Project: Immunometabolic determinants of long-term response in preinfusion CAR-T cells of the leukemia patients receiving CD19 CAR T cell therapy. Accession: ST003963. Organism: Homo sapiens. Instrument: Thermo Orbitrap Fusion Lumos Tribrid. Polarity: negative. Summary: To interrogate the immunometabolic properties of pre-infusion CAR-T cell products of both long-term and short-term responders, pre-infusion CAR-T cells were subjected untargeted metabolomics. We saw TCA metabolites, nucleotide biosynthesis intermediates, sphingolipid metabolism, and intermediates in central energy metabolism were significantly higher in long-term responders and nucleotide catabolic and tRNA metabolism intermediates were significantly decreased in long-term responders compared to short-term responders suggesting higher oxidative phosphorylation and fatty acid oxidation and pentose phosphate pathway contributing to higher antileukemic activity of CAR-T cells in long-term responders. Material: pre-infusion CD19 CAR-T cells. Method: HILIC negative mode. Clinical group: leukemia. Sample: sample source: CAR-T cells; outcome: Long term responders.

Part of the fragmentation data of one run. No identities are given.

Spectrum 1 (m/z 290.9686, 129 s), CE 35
59.0135=12 61.9881=100 79.9571=3 142.9439=6 184.9544=2

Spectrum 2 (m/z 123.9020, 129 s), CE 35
66.0346=3 79.0937=2 90.0156=2 94.0294=3 123.9016=100

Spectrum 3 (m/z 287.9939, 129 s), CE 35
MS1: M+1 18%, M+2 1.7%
59.0135=100 60.0168=8 61.0177=9 61.9880=4 145.9499=4 203.9726=3 205.9707=5 229.9710=3

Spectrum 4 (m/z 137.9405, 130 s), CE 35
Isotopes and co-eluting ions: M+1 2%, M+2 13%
108.0214=3 111.9371=100 137.9401=26

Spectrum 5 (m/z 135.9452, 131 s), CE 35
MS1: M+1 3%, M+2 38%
109.9416=100 135.9445=29

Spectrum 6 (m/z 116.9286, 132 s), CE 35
59.0135=3 100.9255=100

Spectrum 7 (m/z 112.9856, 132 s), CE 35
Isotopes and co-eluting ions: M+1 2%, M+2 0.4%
68.9955=100 112.9854=3

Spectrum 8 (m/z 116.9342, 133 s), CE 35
99.9255=100

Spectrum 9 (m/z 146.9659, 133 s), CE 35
57.9753=6 61.9880=100

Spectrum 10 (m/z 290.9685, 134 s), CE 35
59.0135=14 61.9880=100 79.9570=4 142.9437=6

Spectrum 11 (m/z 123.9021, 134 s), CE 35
54.0092=2 58.9410=2 64.0064=2 66.0345=3 70.0506=2 94.0294=5 123.9016=100

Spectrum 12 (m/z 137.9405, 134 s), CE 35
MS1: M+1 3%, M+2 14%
108.0214=3 111.9372=100 137.9402=27
